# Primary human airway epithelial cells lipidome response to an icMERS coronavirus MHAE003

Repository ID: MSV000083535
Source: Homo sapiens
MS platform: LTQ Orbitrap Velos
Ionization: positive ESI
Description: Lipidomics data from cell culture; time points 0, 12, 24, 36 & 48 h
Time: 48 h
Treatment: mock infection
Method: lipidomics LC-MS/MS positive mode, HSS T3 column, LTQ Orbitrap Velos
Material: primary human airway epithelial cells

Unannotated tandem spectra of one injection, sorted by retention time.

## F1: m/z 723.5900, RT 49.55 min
mz	I
124.9998	273
146.9815	221
184.0727	9999
185.0764	2668
186.0770	948
307.2770	110
402.4307	108
540.4745	990
553.4467	101
595.9263	127
664.4566	208

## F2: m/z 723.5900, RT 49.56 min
mz	I
184.0482	9999
184.9866	2451
186.0253	523
663.5581	129
664.5519	1250
704.6680	508
705.6697	676
706.5592	198

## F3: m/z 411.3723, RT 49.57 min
mz	I
123.1466	446
217.0875	1144
243.2739	1943
267.2415	583
300.3742	2579
341.3691	574
351.4115	673
368.3705	748
369.3737	1115
380.4030	406
382.4648	1311
392.4789	4883
393.4704	9999
394.4818	664

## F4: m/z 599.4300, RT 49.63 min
mz	I
267.2494	5073
296.3685	964
299.2810	956
311.3373	775
384.4705	841
482.5908	1526
483.6802	829
487.4749	1594
496.6561	905
543.4315	9999
562.6520	782
580.5303	8993
581.6583	9496
582.5668	794

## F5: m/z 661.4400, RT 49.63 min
mz	I
399.1714	263
493.2497	875
549.3124	4348
605.3752	9716
661.4376	9999

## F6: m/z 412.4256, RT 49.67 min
mz	I
203.1498	1015
241.2238	620
245.2797	1270
300.3533	7898
301.3476	7226
313.2853	1110
325.3815	623
329.3534	1169
352.6538	926
357.3483	1125
367.4330	1122
378.4498	3190
395.4826	9999
396.4618	4344

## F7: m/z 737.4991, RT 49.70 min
mz	I
184.0416	9999
184.9391	1125
255.3063	1078
364.3252	1023
597.6288	1692
661.5143	3366
662.5371	9809
678.9615	1837
679.5940	6479
680.4771	2282
703.0189	989
719.8832	2057
720.6963	4997
721.6378	1278

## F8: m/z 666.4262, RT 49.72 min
mz	I
311.2975	1067
524.6115	456
525.5508	710
554.4237	546
592.4503	1379
606.7455	438
608.6248	957
609.4857	840
610.5251	3318
620.5643	594
631.6144	625
647.9305	2086
648.5918	9999
649.6302	2003

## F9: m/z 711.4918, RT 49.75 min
mz	I
95.0849	226
102.0915	194
105.0694	362
123.1165	222
146.9814	1440
171.1493	384
184.0727	1448
185.0764	316
340.3199	1083
363.1697	368
506.4911	233
528.4731	9999
637.4236	264
652.4655	4443

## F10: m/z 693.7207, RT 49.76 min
mz	I
124.9994	169
146.9815	710
184.0729	9999
185.0766	1551
186.0778	191
340.3566	659
354.3724	2954
547.4709	226
569.4564	226

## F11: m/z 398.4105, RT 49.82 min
mz	I
97.1010	410
111.1164	209
135.8459	138
296.3292	230
298.3100	185
300.3233	186
315.9968	121
328.3582	207
340.3544	206
352.3932	501
354.3718	537
368.3855	337
370.4036	9999
380.3878	4368

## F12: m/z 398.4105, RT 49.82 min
mz	I
142.0220	122
299.2798	268
342.3625	129
370.4197	9999

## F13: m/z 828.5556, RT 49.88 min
mz	I
184.1388	2829
472.3532	1418
476.5220	2352
573.6359	963
574.5045	1555
715.8146	1111
741.6567	1431
743.8203	3012
768.6416	5800
770.8047	1157
772.4973	1017
810.7197	9999
811.6412	1938
812.3074	890

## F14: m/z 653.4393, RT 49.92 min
mz	I
184.9577	566
215.0459	391
245.0532	622
265.1216	480
283.2808	467
393.3393	461
411.3788	667
529.4356	4489
531.5184	2588
547.4296	5986
597.5179	516
634.9083	1455
635.5622	9999
636.4189	703

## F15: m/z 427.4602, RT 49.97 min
mz	I
185.0532	5541
203.1013	2123
217.1844	1034
269.2615	5073
287.2505	1052
297.2715	2756
301.2562	605
311.3743	553
315.1495	9999
367.3581	686
385.3544	597
397.3263	1116
409.3073	5053
410.3700	5698

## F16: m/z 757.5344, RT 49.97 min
mz	I
98.9843	199
124.9996	662
138.1292	278
155.0098	867
184.0728	9999
185.0764	2400
186.0773	1398
309.2830	247
339.2886	708
566.2639	190
590.3375	214
602.8458	173
605.3803	186
657.7827	206

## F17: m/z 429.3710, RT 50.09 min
mz	I
135.1187	146
173.0497	1310
175.0920	115
201.0925	9999
203.1687	237
219.0981	681
318.9186	357
340.9771	981
352.3916	178
354.3941	133
369.2848	121
373.3155	162
410.4683	175
411.3577	1241

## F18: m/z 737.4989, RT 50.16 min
mz	I
184.0809	9999
185.1015	3083
255.2982	3112
596.6489	3476
645.6092	1993
661.7625	4011
677.5134	4387
678.5343	4855
679.5813	7465
680.5441	4890
702.8634	2302
718.9308	3491
719.8175	6371
720.6858	2181

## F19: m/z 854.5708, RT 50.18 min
mz	I
600.4641	842
669.6058	2372
695.6725	2023
742.8131	1009
747.7812	1260
753.8071	1086
767.6813	2627
769.7301	871
778.7104	1222
794.5991	1251
804.9514	1083
808.2354	828
836.7952	9999
837.7905	2023

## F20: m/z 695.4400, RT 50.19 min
mz	I
184.0728	7431
185.0764	2179
186.0772	1669
228.2031	738
255.2307	773
256.2347	778
509.2427	767
527.2542	7187
535.2953	1116
536.3029	709
583.3163	9999
591.3583	1960
639.3790	5053
647.4205	1507

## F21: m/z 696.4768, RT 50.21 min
mz	I
384.4186	1273
481.2405	1671
527.2539	1482
528.2565	7802
529.2607	9999
536.2971	1421
537.3012	2829
568.3168	1094
584.3210	2702
585.3230	8608
592.3627	1034
593.3657	2617
641.3850	2292
649.4251	2536

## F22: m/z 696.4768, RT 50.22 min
mz	I
555.6218	105
584.4834	264
585.4968	483
634.5176	138
638.6039	114
639.6766	243
640.5359	1313
641.5029	3178
649.5335	279
678.7713	107
679.8445	986
680.5267	9999
681.1757	482

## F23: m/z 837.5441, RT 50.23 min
mz	I
481.3966	605
499.4614	343
577.7251	648
651.6091	463
652.6857	3823
696.6492	1022
725.3094	427
752.7599	9999
753.6954	478
762.1774	391
777.7993	577
780.0405	436
799.1569	400
819.6339	1693

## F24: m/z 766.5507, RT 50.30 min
mz	I
105.0420	331
155.0097	416
184.0728	9999
185.0763	2406
186.0781	409
421.4167	333
511.2583	1213
526.9505	330
551.3354	476
567.3203	1649
622.8640	331
623.3778	815
634.4265	333
642.5273	389

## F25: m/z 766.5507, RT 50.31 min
mz	I
183.9453	3772
184.9888	535
377.4053	352
623.4978	1974
625.6301	3818
679.5234	9999
680.7950	323
706.7618	402
707.7719	466
710.4801	637
747.7968	511
748.7513	2385
749.6653	2866
750.4500	309

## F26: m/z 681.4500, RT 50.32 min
mz	I
552.4713	121
553.4309	165
567.5215	134
568.4648	814
569.4304	1549
608.4941	152
609.5267	419
623.6440	378
624.5335	3276
625.4800	9999
626.2734	480
663.6320	145

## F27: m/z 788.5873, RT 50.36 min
mz	I
184.0173	807
327.4059	201
601.7022	1654
602.6203	2041
603.5777	9999
604.4578	338
647.6783	221
676.6583	111
728.8177	150
729.8317	209
730.6594	4096
731.8414	107
770.7659	889
771.7727	351

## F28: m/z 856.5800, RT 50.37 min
mz	I
327.3126	544
531.4819	9999
534.3107	580
550.4935	557
671.6350	2246
743.1152	581
796.8040	1477
798.8607	2444
802.6417	625
812.8807	579
818.5546	989
822.8408	1175
838.7726	6074
839.8070	578

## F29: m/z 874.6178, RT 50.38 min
mz	I
195.0228	5454
196.1580	9999
339.3112	2365
522.6617	561
549.6589	787
608.6572	710
614.7413	434
731.7709	523
816.7196	590
842.8081	576
855.9122	483
856.8660	1327
857.6935	737
865.7618	461

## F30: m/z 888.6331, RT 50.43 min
mz	I
195.0152	6069
210.1538	9999
211.0883	6420
326.3570	1341
624.3970	964
627.7426	934
629.6650	1784
686.8850	985
704.5470	1533
813.7256	1988
829.9456	1086
833.7238	913
871.7748	5126
872.8107	2885

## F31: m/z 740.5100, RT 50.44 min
mz	I
210.9820	2146
265.2141	5094
303.2692	2839
377.3557	1797
401.2902	2735
457.3940	2106
475.4044	1904
599.6473	1690
603.6532	6031
604.6495	4726
647.5283	2672
681.5430	3705
695.4980	9999
722.6594	3332

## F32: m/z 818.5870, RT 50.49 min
mz	I
552.4385	1692
633.7989	1356
706.7271	1886
720.4769	1587
737.7415	1317
738.5569	1263
747.7800	1526
759.5339	4738
760.6021	3906
778.2837	1601
782.9188	1955
786.7000	2383
800.7955	9999
801.7533	3049

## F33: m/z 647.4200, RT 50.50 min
mz	I
479.2342	569
535.2961	5097
591.3586	9999
647.4215	9179

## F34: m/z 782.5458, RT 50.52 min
mz	I
184.1956	9999
185.1035	2497
186.0917	451
208.1134	375
262.0243	442
641.6597	961
647.6890	2060
695.5348	3269
722.7429	333
723.7456	900
724.7196	513
763.7361	592
764.7147	2167
765.6079	482

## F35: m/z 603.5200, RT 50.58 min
mz	I
265.3029	604
271.2529	432
272.2545	970
273.2560	483
313.3107	6152
314.3310	9999
315.2951	4785
341.3658	4799
342.3103	7841
343.2401	3952
547.5243	439
584.8589	464
585.6250	2927
586.5558	1438

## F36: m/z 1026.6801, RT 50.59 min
mz	I
283.2375	296
520.5295	1362
521.5422	1671
522.5591	1955
538.5773	323
540.6390	685
701.7637	290
702.7032	446
846.8163	1155
864.0946	305
864.7915	1229
967.1407	431
1008.8260	9999
1009.8879	996

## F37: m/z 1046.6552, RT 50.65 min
mz	I
498.4149	574
499.4235	608
884.7740	9999
885.7881	3564

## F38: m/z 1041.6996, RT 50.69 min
mz	I
555.6398	6005
728.0443	5276
751.9585	5634
756.7733	5840
778.8607	6359
806.5206	6348
838.6561	6324
845.5919	6033
885.9701	6979
900.9216	5217
984.7017	5196
1005.1202	6471
1023.1346	8282
1023.9701	9999

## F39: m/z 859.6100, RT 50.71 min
mz	I
265.2630	311
283.0958	9999
284.2494	446
415.3516	163
495.4254	633
521.4635	413
577.6328	3620
599.6219	3269
603.6034	158
617.6863	610
697.8215	117
801.7802	117
841.0972	234
841.8510	956

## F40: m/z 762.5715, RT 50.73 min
mz	I
184.0639	8647
575.6624	830
576.6638	770
577.7208	9999
606.8998	1188
621.6047	5004
649.7662	1914
650.7028	1110
702.7756	916
703.7130	1326
704.7074	2856
743.8990	734
744.7150	7729
745.7213	1208

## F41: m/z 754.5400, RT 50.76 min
mz	I
184.1565	9481
185.1630	109
548.5923	132
569.6119	507
570.4999	2024
571.4874	1107
693.6101	1169
694.5922	9999
695.5493	5956
696.5000	216
736.7139	259

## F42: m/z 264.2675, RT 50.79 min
mz	I
133.1719	6284
152.0918	2073
166.9378	1189
176.0238	1048
178.1325	2395
192.1759	1266
193.2203	1772
204.1501	3017
206.0161	1045
208.2392	1252
221.1856	2279
222.1530	1918
246.2738	9999
247.2927	8095

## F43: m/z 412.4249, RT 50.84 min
mz	I
282.2688	1100
298.2977	273
301.2393	822
310.3127	236
326.3729	706
337.2622	209
357.2449	227
366.4472	716
370.4543	727
382.4153	759
383.4386	1131
394.4079	9999
395.3535	1935
404.1901	208

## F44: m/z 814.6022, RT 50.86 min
mz	I
184.1037	6518
227.1753	1256
283.3161	650
559.6669	458
627.7207	1784
628.8138	2556
629.6573	9999
701.7085	502
702.6711	868
754.7992	948
755.6483	1223
756.6603	1940
768.3043	539
796.7831	4379

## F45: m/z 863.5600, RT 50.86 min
mz	I
520.7474	1389
521.6696	1814
539.5553	1121
577.6543	723
581.5110	495
603.7446	958
730.7676	396
731.6484	405
732.8049	1568
787.4840	448
805.8429	726
807.7068	309
845.7771	9999
846.7535	474

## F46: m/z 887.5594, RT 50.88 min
mz	I
184.0727	9999
283.0177	2741
284.0262	1040
361.1421	807
571.5122	705
604.5365	703
627.5303	5097
641.1550	550
650.4520	651
650.8283	579
668.4376	540
711.7286	554
723.4667	660
866.2578	590

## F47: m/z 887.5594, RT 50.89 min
mz	I
283.1053	373
284.1352	140
339.3102	145
605.5828	387
625.6884	163
627.6920	7568
628.7167	215
645.3085	157
756.6543	9999
757.6482	346
811.8815	147
829.7533	360
869.6277	883
870.8999	165

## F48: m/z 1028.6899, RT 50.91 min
mz	I
283.3165	865
521.5679	978
522.5975	2627
524.4709	957
538.7162	973
627.6857	1007
846.8896	679
866.8552	2267
952.8918	1145
956.9536	749
960.0493	1039
997.0614	1828
1010.9475	9999
1011.9164	2025

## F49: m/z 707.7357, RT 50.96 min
mz	I
124.9997	179
184.0728	9999
185.0763	368
186.0771	408
354.3721	2885
355.3753	2964

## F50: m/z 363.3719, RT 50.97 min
mz	I
137.0933	476
149.1589	1124
151.0079	805
162.9160	1295
205.1498	1479
223.1978	657
237.2722	938
247.2219	3403
255.0993	528
265.2395	1561
267.2560	485
279.1969	957
307.2750	4357
345.3108	9999

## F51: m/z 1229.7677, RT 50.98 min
mz	I
283.2506	4418
311.1998	6777
540.8258	7747
629.9073	5237
730.6307	6765
1079.4724	4176
1099.9955	8344
1111.7723	8447
1115.9131	5530
1156.3666	5526
1171.8428	6714
1187.9719	5261
1198.2166	5870
1211.9563	9999

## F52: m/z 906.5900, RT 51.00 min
mz	I
286.9982	1372
341.1950	1378
429.1604	2384
601.6779	1816
720.7314	4531
776.5560	2012
784.7960	1764
794.8032	1531
818.5551	1289
848.8052	1824
870.3883	2112
887.9508	2903
888.8716	9999
889.7964	5395

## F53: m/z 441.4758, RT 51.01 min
mz	I
203.1740	1499
217.2260	785
273.2841	5424
283.3051	617
315.3283	1241
329.3976	754
381.3693	901
383.2968	951
385.3583	584
395.4632	575
399.1849	710
409.3914	537
423.4608	9999
424.5181	1952

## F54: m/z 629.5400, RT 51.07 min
mz	I
265.2204	215
266.2864	289
271.2514	466
273.2987	261
339.3464	5556
340.3681	9999
341.3618	5527
517.5588	1026
571.7150	324
573.4015	434
593.7307	265
610.7949	549
611.7008	1940
612.5838	212

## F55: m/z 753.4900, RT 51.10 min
mz	I
184.0698	9999
185.0800	903
569.5779	1208
570.6254	1222
648.8774	321
649.5590	1772
693.5548	6122
694.5485	7778
695.6483	377
705.8384	317
706.7484	850
707.5820	7226
734.7516	358
735.6927	510

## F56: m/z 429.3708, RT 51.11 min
mz	I
145.0969	155
149.1083	204
173.0461	1236
187.0741	144
201.1006	9999
201.8949	137
217.2177	186
219.0828	681
243.1984	347
318.9681	169
341.0848	582
373.2469	301
397.4721	233
411.4345	850

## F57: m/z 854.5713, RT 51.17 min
mz	I
202.1410	1225
370.3970	1105
570.6854	1361
649.6928	1311
742.8113	2212
754.6688	5039
766.9038	1237
794.8375	1471
796.7589	3108
805.9189	1617
822.7476	2065
836.7799	9999
837.6622	4170
842.8544	1075

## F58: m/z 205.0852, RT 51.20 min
mz	I
107.1153	579
121.1418	813
130.1654	1438
135.1808	2459
149.0871	9999
162.1611	698
163.1548	2683
163.9840	1096
169.0412	1242
175.1867	1130
177.2014	1284
187.2218	1990
188.2276	2536
201.1460	643

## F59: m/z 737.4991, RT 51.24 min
mz	I
184.0322	1352
551.5399	969
552.6162	9784
596.7025	1365
625.6653	1010
639.6417	2873
647.6639	1666
677.7557	966
678.6219	1180
679.5432	9999
681.5009	1000
691.6553	1470
719.0195	2075
719.8044	4069

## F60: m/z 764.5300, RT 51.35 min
mz	I
184.0573	1088
577.6017	1576
578.7128	2002
579.6738	9999
580.4346	451
746.7334	385

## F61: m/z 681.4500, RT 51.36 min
mz	I
311.2934	426
325.2733	272
494.2514	861
495.2548	1110
496.2663	558
497.2689	750
549.3090	644
550.3140	2900
551.3171	7162
552.3367	268
553.3345	609
606.3765	2230
607.3799	9999
663.4420	5156

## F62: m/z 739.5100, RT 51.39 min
mz	I
184.1208	265
347.4030	130
419.3721	126
457.4129	124
475.3459	226
597.6345	175
598.5600	2023
603.6580	339
641.6448	240
680.4918	1004
681.5636	616
720.8156	384
722.3607	9999
722.9974	317

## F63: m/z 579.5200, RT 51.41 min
mz	I
135.1189	1393
137.1115	1257
149.1345	1142
237.1794	1880
240.2190	3826
265.2097	9999
266.1753	9426
267.2444	1838
321.3090	3369
322.2614	4011
341.3081	2539
342.3390	3424
504.5633	3073
560.6918	1204

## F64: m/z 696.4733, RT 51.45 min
mz	I
364.2419	703
419.3050	1008
420.3073	1467
475.2319	1363
476.3249	1948
584.4966	1562
622.5659	1390
639.5444	1932
640.4575	9999
648.5408	2524
660.7753	665
677.5839	743
678.6171	3955
679.5789	8319

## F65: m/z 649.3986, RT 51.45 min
mz	I
175.1111	1360
227.1998	2707
228.2032	952
255.2309	2732
256.2345	1181
307.1083	2033
331.1085	2363
363.1709	4755
387.1707	8266
439.2020	1084
481.2121	3647
495.2641	3003
537.2751	9999
593.3376	2257

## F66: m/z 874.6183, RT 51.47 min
mz	I
194.9746	6152
196.1625	9999
581.6622	764
614.6339	831
679.6467	1736
680.6693	2311
689.7397	763
756.7612	1031
757.6547	3857
816.6180	1511
839.5240	984
856.2595	1450
856.9288	3039
857.7946	1207

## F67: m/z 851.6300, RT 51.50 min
mz	I
202.0988	277
284.1682	1597
311.3073	884
368.4108	7358
402.2519	1784
450.5024	372
567.4800	839
611.6104	619
651.5746	9999
652.2861	529
677.7554	242
733.7451	2129
751.7538	1616
833.7734	250

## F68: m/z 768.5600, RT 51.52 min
mz	I
184.0461	9999
361.3233	1360
405.4278	1006
488.5287	446
626.7799	556
627.6566	3545
679.5900	4043
680.6405	774
681.6066	4306
708.6616	397
709.6178	2529
749.9786	598
750.8258	2275
751.6912	713

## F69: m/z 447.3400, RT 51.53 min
mz	I
85.1211	630
99.1120	465
141.1394	2483
149.1522	308
289.1473	3122
307.1651	940
343.1204	301
391.4821	104
401.4870	116
429.4730	1199
431.1237	9999

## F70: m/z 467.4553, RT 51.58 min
mz	I
169.1047	3130
309.0833	760
365.3315	594
366.4448	1804
367.4096	1288
397.3249	817
407.4290	2474
411.4371	907
424.5074	1413
431.4552	780
448.5225	4277
449.5252	9999
450.4914	1791
467.4485	3061

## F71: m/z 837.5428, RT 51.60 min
mz	I
309.3723	478
577.6812	469
651.5484	571
652.6888	9999
720.7484	434
725.7753	632
752.7399	611
761.7798	488
778.6981	467
779.6910	839
801.7427	390
805.8931	577
819.7507	3159
820.6919	399

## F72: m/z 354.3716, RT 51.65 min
mz	I
175.1363	9999
179.1963	215
219.2731	152
238.2030	243
256.7146	221
277.2145	213
296.3682	242
298.3617	783
308.3368	198
318.3094	186
320.0500	192
336.3067	3994
337.3025	7260
339.0573	191

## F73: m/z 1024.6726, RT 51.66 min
mz	I
255.2691	845
401.2785	756
520.6964	4685
538.6381	1075
577.6448	629
700.7805	707
844.5972	967
848.8636	632
862.7144	1874
911.9205	592
913.0176	1019
988.9565	842
993.0754	741
1006.7828	9999

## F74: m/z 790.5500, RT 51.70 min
mz	I
184.0506	451
603.6721	1391
604.6990	1961
605.6349	9999
606.5590	317
772.7574	184

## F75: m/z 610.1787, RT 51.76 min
mz	I
149.0444	1454
167.0549	703
221.0835	2469
225.0421	289
239.0942	1825
281.0503	1093
285.0086	2868
299.0607	2247
344.9758	579
355.0690	9999
400.9831	872
415.0346	979
418.9938	902
489.0528	233

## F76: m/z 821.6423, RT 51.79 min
mz	I
117.1383	9999
118.1416	2250
184.0730	3491
227.2002	663
284.1002	413
382.4569	355
399.0183	377
456.5599	355
462.4683	665
523.2611	1000
565.3096	397
672.6996	377
790.0122	387
799.5598	441

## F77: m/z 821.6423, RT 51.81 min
mz	I
462.3968	4746
523.2173	1791
578.6241	1272
636.5353	4480
638.5906	1582
690.6892	2693
704.6743	7904
727.8112	1422
758.6816	1858
761.5452	7343
762.6196	2505
763.6841	4057
803.7662	9999
804.8291	2619

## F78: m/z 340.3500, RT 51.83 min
mz	I
83.0745	1388
123.0718	1610
134.9668	1420
152.1711	1435
153.1361	1805
180.0793	1614
181.0803	1626
191.9220	1694
273.2882	2442
282.1481	1571
294.2831	2486
298.3561	9999
323.2625	7861
324.9362	5834

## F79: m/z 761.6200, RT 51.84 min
mz	I
184.0239	3181
185.1254	839
283.2985	369
505.3003	346
522.6649	355
523.4897	317
575.6544	1405
576.6180	9999
577.5304	435
620.6080	2824
701.8346	417
702.6635	362
703.8010	418
743.6783	1235

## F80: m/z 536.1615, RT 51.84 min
mz	I
149.0444	4643
167.0549	2036
185.1642	528
221.0837	923
223.0625	901
239.0942	695
281.0503	4787
299.0608	9999
341.0162	585
344.9753	2214
359.0276	1515
415.0352	3481
479.2324	1149
480.2367	445

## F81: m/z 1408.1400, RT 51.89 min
mz	I
367.1542	166
685.7148	197
686.7751	267
687.6543	127
703.7239	8681
704.6923	9999
705.6750	4282
706.4397	251
717.7905	445
718.6649	490
719.8065	210
886.8323	4638
887.7628	8407
888.7212	3859

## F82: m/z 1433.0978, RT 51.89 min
mz	I
685.8091	266
703.7152	6518
717.6954	337
730.6558	8964
744.6876	970
833.8143	181
886.9091	155
912.2399	160
913.6947	9999
914.4095	235
1374.3748	238

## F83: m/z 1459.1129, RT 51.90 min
mz	I
685.6841	210
703.6802	5297
704.7136	142
717.7835	337
756.6016	7655
757.6765	179
770.7437	837
859.9799	109
886.8529	126
939.7469	9999
940.6106	377
1400.3135	161

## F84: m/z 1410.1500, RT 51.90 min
mz	I
98.9838	202
104.1068	161
124.9994	526
184.0727	9999
184.0990	102
185.0762	2364
186.0770	1197
187.0804	169
1298.7286	115

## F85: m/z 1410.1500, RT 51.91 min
mz	I
367.2384	337
686.6838	323
703.7040	3520
704.7337	7821
705.7097	9999
706.7167	6806
707.6924	1510
719.7267	405
720.7641	323
886.7903	1304
887.7825	4753
888.7805	6811
889.7953	6327
890.8820	2248

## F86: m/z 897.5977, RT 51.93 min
mz	I
255.2714	2939
349.6886	1715
479.5278	1883
561.6294	1804
637.6117	2917
659.5612	2206
703.8099	9608
727.9089	2524
756.8613	5859
807.9855	1983
823.7115	1749
840.4589	2702
865.8125	4004
879.8065	9999

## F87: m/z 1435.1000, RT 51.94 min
mz	I
686.7112	290
703.6808	4743
704.6812	5947
705.6943	1658
718.8099	309
730.6582	5620
731.6526	8051
732.6228	3122
744.6871	341
745.6808	837
746.7173	301
913.7051	6376
914.7472	9999
915.7507	4480

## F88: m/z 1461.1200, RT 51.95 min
mz	I
703.6481	4099
704.6822	5341
705.7680	1557
718.7646	388
730.6964	1437
731.7089	677
756.6725	5781
757.6294	7641
758.6688	2561
771.7224	731
772.7509	337
939.8130	5888
940.7554	9999
941.8376	4926

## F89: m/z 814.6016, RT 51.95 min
mz	I
184.0765	1194
185.0024	457
593.7016	330
601.5826	392
627.7452	1043
628.6462	998
629.7770	9999
630.6428	1030
673.7351	348
702.6777	328
723.2316	507
755.6893	1023
756.7330	1297
796.8730	1495

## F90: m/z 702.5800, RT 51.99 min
mz	I
141.0944	654
149.1936	490
168.1257	459
173.8554	423
184.0726	9999
227.8497	499
259.7496	507
275.1630	497
290.0549	634
414.3172	438
466.3956	499
590.5621	552
603.5090	1402
629.9893	485

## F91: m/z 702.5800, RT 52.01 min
mz	I
184.0203	9999
349.1867	313
446.4410	285
449.4736	280
518.4577	445
590.0806	260
613.7094	274
639.8651	265
642.4095	1553
643.8449	294
683.7521	1431
684.6860	965
685.7089	1062
686.7985	357
